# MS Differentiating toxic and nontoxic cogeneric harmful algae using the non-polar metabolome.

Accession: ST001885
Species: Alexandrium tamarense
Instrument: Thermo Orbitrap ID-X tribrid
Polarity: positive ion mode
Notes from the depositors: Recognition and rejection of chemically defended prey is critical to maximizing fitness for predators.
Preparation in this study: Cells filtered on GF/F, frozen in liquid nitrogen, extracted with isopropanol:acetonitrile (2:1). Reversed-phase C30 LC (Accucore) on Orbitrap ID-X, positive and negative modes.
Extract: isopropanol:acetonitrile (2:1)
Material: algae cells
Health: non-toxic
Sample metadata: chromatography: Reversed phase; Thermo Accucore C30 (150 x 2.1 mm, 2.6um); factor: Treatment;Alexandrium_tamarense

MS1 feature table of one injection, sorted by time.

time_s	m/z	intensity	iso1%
415	984.765	3.1e6	70
415	890.687	9.0e5	53
415	863.616	7.8e5	42
415	808.645	7.4e5	56
415	1166.865	7.1e5	86
416	932.734	3.6e6	76
416	1002.812	9.9e5	70
416	750.559	8.0e5	60
416	989.721	5.8e5	80
416	1017.831	5.5e5	-
416	938.692	5.4e5	-
416	1010.781	5.3e5	79
416	862.749	4.7e5	-
416	371.316	1.6e6	-
416	553.440	9.5e5	-
416	413.266	7.8e5	-
416	338.342	6.6e5	-
416	436.342	6.0e5	-
416	905.684	5.6e5	-
416	1076.853	5.5e5	46
416	1016.828	5.2e5	-
416	920.311	5.0e5	89
417	889.632	3.6e6	58
417	891.647	2.0e6	-
417	744.593	1.6e6	59
417	1178.917	1.2e6	95
417	914.723	1.1e6	-
417	839.674	1.1e6	48
417	915.647	1.1e6	90
417	980.770	8.6e5	73
417	552.433	6.9e5	-
417	995.789	5.2e5	-
417	834.718	2.8e6	50
417	968.770	2.4e6	-
417	900.729	1.7e6	58
417	982.750	1.4e6	57
417	780.629	1.3e6	50
417	970.785	1.2e6	-
417	1192.881	1.1e6	66
417	873.680	9.1e5	-
417	860.734	9.0e5	71
417	1052.828	4.7e5	65
417	796.645	4.4e5	-
418	898.692	2.0e6	70
418	965.663	1.9e6	73
418	553.440	1.6e6	43
418	1030.786	1.3e6	100
418	1044.802	1.0e6	74
418	972.708	9.8e5	85
418	946.771	6.8e5	68
418	1075.850	6.8e5	-
418	1016.849	6.4e5	46
418	1030.865	4.4e5	56
418	941.663	3.0e6	-
418	1096.324	5.2e5	79
418	1082.328	5.0e5	66
418	1313.048	4.8e5	82
419	978.833	2.8e6	63
419	1081.308	2.6e6	84
419	948.708	2.0e6	-
419	949.711	1.9e6	29
419	1004.849	1.7e6	67
419	926.745	1.2e6	-
419	1651.288	1.0e6	102
419	1656.244	6.7e5	153
419	855.590	5.0e5	64
419	1777.335	4.8e5	-
419	940.760	4.6e5	52
419	746.630	4.2e5	60
420	990.833	2.6e6	74
420	822.661	1.9e6	59
420	930.755	1.3e6	-
420	886.750	8.0e5	89
420	890.724	8.0e5	67
420	917.579	8.0e5	55
420	876.708	6.3e5	50
420	852.729	6.1e5	-
420	848.675	5.0e5	-
420	747.608	4.8e5	-
420	953.764	8.8e5	-
420	1218.948	8.5e5	75
420	853.732	5.4e5	-
420	889.689	4.7e5	-
421	1573.967	2.1e6	98
421	810.661	1.2e6	-
421	740.619	6.1e5	53
421	1085.847	5.9e5	101
421	1042.805	4.1e5	-
421	957.716	3.9e5	-
421	884.734	2.3e6	-
421	964.739	2.2e6	-
421	910.750	1.9e6	62
421	992.791	1.3e6	70
421	846.661	1.0e6	61
421	929.615	7.7e5	80
421	695.561	7.6e5	66
421	950.744	7.5e5	61
421	1089.865	7.3e5	77
421	892.703	6.5e5	59
421	916.797	5.4e5	84
421	863.616	5.0e5	48
421	968.828	3.9e5	59
422	712.588	2.7e6	54
422	942.666	2.7e6	-
422	832.703	2.4e6	50
422	928.739	1.3e6	51
422	902.781	1.3e6	76
422	917.663	1.2e6	61
422	942.754	9.9e5	74
422	874.691	9.0e5	-
422	954.776	7.9e5	-
422	1077.758	6.2e5	77
422	970.786	3.7e6	68
422	924.708	3.5e6	68
422	891.647	3.0e6	66
422	1020.802	2.8e6	79
422	982.786	1.7e6	79
422	996.801	1.2e6	72
422	918.718	1.1e6	48
422	808.703	4.7e5	-
422	1805.364	3.9e5	-
423	990.755	1.6e6	74
423	871.573	1.3e6	-
423	836.734	6.5e5	62
423	954.812	5.9e5	73
423	904.760	5.2e5	-
423	1832.385	5.0e5	-
423	876.729	4.8e5	52
423	1032.802	3.2e6	65
423	1056.802	3.2e6	85
423	1070.817	2.4e6	78
423	967.679	2.2e6	76
423	697.718	2.0e6	49
423	1046.817	1.7e6	103
423	1014.755	1.6e6	79
423	885.738	1.5e6	-
423	898.692	1.4e6	-
423	1158.818	1.3e6	69
423	936.765	8.1e5	-
423	711.734	7.5e5	58
423	952.796	6.2e5	95
423	901.547	4.5e5	91
424	991.679	2.5e6	64
424	784.645	8.3e5	52
424	882.697	7.1e5	-
424	1103.774	6.5e5	82
424	888.765	5.2e5	-
424	632.595	4.8e5	-
424	994.330	4.2e5	87
424	913.732	3.9e5	-
424	810.697	8.6e5	47
424	1099.862	8.0e5	41
424	811.664	6.5e5	-
424	824.713	5.0e5	-
424	1124.834	5.0e5	72
424	1349.048	4.9e5	125
425	841.632	3.0e6	70
425	864.708	2.2e6	71
425	866.635	1.2e6	-
425	1229.821	7.2e5	83
425	1250.881	6.6e5	104
425	1056.820	5.6e5	71
425	938.781	5.3e5	74
425	1104.818	4.3e5	-
425	1399.063	3.8e5	104
426	804.672	2.8e6	43
426	1157.348	4.5e5	57
426	810.719	4.4e5	74
426	934.880	4.3e5	-
426	916.739	2.3e6	73
426	1155.327	1.5e6	-
426	536.577	1.0e6	48
426	760.645	6.3e5	59
426	1170.343	5.8e5	-
426	1017.694	4.9e5	-
426	623.681	4.3e5	-
426	1169.342	4.2e5	-
426	1156.347	3.9e5	-
427	972.802	3.5e6	74
427	893.663	3.3e6	70
427	990.797	2.6e6	67
427	1156.328	2.0e6	74
427	901.709	9.1e5	-
427	883.700	6.7e5	68
427	1809.392	6.4e5	108
427	1018.698	5.8e5	-
427	915.717	5.8e5	69
427	642.603	2.1e6	36
427	1859.412	9.9e5	115
427	926.724	9.2e5	-
427	647.559	7.6e5	-
427	1096.833	6.2e5	57
427	1082.817	6.1e5	81
427	904.760	5.9e5	83
427	959.653	5.5e5	-
427	980.771	5.2e5	64
427	1442.091	4.4e5	-
427	715.546	4.2e5	-
428	878.745	3.1e6	48
428	950.723	2.9e6	69
428	993.694	2.2e6	75
428	1016.770	1.7e6	78
428	854.745	9.8e5	38
428	994.786	9.3e5	95
428	565.603	4.5e5	-
428	948.823	4.4e5	-
428	1909.428	4.3e5	114
428	1072.833	3.2e6	56
428	864.708	1.4e6	-
428	1341.079	1.2e6	75
428	936.766	1.1e6	62
428	886.749	8.3e5	-
428	932.734	7.8e5	60
428	976.739	7.7e5	-
428	1032.880	7.2e5	58
428	929.616	6.2e5	69
428	1000.739	5.7e5	92
428	1757.362	5.4e5	87
428	652.708	4.6e5	-
428	997.805	3.9e5	-
429	824.677	2.0e6	43
429	1096.852	1.8e6	68
429	948.786	1.3e6	60
429	786.660	1.1e6	-
429	1018.865	9.3e5	66
429	1781.367	8.9e5	103
429	748.645	7.9e5	37
429	1299.032	5.0e5	85
429	1831.381	4.8e5	-
429	1807.382	4.4e5	117
429	1832.385	9.8e5	50
429	933.620	5.2e5	-
429	1684.274	4.0e5	-
430	1729.335	2.5e6	119
430	798.661	1.6e6	51
430	1679.319	1.0e6	91
430	787.664	1.0e6	-
430	881.606	8.7e5	-
430	922.772	7.0e5	59
430	565.245	5.7e5	-
430	569.457	5.6e5	-
430	920.734	5.6e5	-
430	1787.325	5.3e5	-
430	843.543	5.3e5	-
430	1755.350	4.9e5	131
430	902.708	4.7e5	-
431	891.647	3.2e6	62
431	928.760	2.1e6	69
431	916.739	1.9e6	-
431	1708.275	1.1e6	166
431	982.750	9.0e5	58
431	834.719	8.6e5	57
431	902.723	8.2e5	-
431	173.449	7.6e5	-
431	882.755	6.6e5	38
431	1734.291	6.1e5	152
431	859.722	5.8e5	-
431	782.666	5.2e5	-
431	960.765	4.3e5	-
431	954.776	1.1e6	65
431	1456.106	9.8e5	62
431	888.765	9.5e5	55
431	945.610	5.7e5	68
431	747.612	5.0e5	-
431	1068.349	4.9e5	71
431	746.609	4.9e5	-
431	943.758	4.3e5	-
432	862.749	2.6e6	52
432	882.609	6.2e5	-
432	1482.122	5.2e5	-
432	933.716	5.0e5	-
432	1737.304	4.0e5	-
432	969.694	2.7e6	58
432	992.770	1.2e6	75
432	1244.362	6.4e5	79
432	867.706	5.9e5	73
432	1243.361	5.1e5	-
433	1229.346	2.2e6	109
433	1034.817	1.9e6	79
433	1048.833	1.8e6	71
433	1098.849	1.8e6	83
433	1043.789	1.3e6	38
433	868.760	4.4e5	-
433	372.319	4.0e5	-
433	1041.765	4.0e5	-
433	1019.710	3.4e6	71
433	1084.833	2.2e6	87
433	926.724	1.3e6	63
433	774.661	7.3e5	-
433	1002.755	5.3e5	68
433	917.721	4.2e5	57
434	279.159	8.4e5	-
434	721.578	1.1e6	65
434	859.622	5.8e5	-
434	952.739	4.9e5	-
434	1516.440	4.8e5	-
434	1664.305	4.6e5	106
434	880.760	3.9e5	53
435	1501.967	2.0e6	107
435	1683.350	1.5e6	127
435	744.654	1.4e6	36
435	919.758	1.2e6	-
435	894.754	1.1e6	52
435	772.685	7.6e5	-
435	1713.309	6.1e5	120
435	1659.350	5.3e5	145
435	882.719	4.9e5	-
435	1561.281	4.5e5	141
436	900.708	2.2e6	60
436	912.765	1.5e6	67
436	1759.382	9.8e5	125
436	1738.322	8.7e5	118
436	1688.305	8.1e5	-
436	883.622	5.4e5	-
436	916.739	3.0e6	78
436	1733.366	1.7e6	136
436	1707.351	1.6e6	112
436	1690.313	6.8e5	-
436	904.738	5.8e5	78
436	1764.337	5.6e5	109
436	775.665	5.5e5	-
436	913.620	4.8e5	-
437	860.734	1.9e6	61
437	938.781	1.6e6	74
437	836.734	1.3e6	35
437	173.448	1.1e6	-
437	1785.397	9.4e5	91
437	820.703	6.0e5	66
437	1712.306	4.2e5	-
437	920.828	3.9e5	-
437	997.805	3.9e5	-
437	762.661	2.1e6	57
437	870.755	1.3e6	58
437	1811.412	1.0e6	80
437	791.616	8.6e5	-
437	1861.428	7.0e5	101
437	1791.355	6.8e5	-
437	1835.412	6.4e5	156
437	944.828	5.1e5	54
437	832.739	5.0e5	49
437	906.812	4.9e5	-
438	812.677	3.7e6	63
438	968.770	2.1e6	78
438	856.739	1.6e6	67
438	912.708	1.0e6	-
438	882.755	5.3e5	81
438	1018.786	3.7e6	78
438	945.694	3.4e6	60
438	974.818	1.6e6	-
438	737.608	1.3e6	33
438	754.635	1.1e6	70
438	1046.817	8.9e5	99
438	1963.475	7.7e5	143
438	930.812	7.7e5	82
438	1913.461	7.2e5	131
438	1032.802	4.9e5	45
438	980.828	4.9e5	92
438	996.802	4.5e5	-
438	980.761	4.5e5	-
438	1969.434	4.3e5	-
438	870.719	4.0e5	-
439	824.713	3.4e6	63
439	838.729	2.3e6	58
439	1110.848	1.5e6	89
439	1068.802	9.0e5	89
439	952.739	7.7e5	70
439	1011.684	6.8e5	70
439	1142.368	5.0e5	107
439	810.698	4.9e5	-
439	864.766	4.4e5	-
439	1045.725	1.7e6	58
439	1124.864	1.2e6	91
439	910.750	1.1e6	63
440	1402.968	1.1e6	70
440	1346.432	6.3e5	71
440	458.420	5.1e5	-
440	1888.448	4.2e5	-
440	1303.364	1.7e6	124
440	1327.063	1.6e6	83
440	801.680	5.2e5	-
440	843.706	4.8e5	51
440	1317.380	4.7e5	122
441	919.679	3.5e6	71
441	998.817	2.9e6	66
441	1018.828	2.0e6	76
441	838.750	1.0e6	58
441	770.666	8.4e5	-
441	715.545	5.9e5	-
441	716.549	4.8e5	-
441	1736.385	4.6e5	-
441	1767.356	4.3e5	-
441	1740.337	4.3e5	-
442	892.739	2.4e6	70
442	492.405	1.8e6	39
442	817.709	5.4e5	-
442	1717.339	4.8e5	-
442	1711.381	4.7e5	130
442	876.708	2.7e6	67
442	436.342	4.9e5	-
442	885.637	4.4e5	-
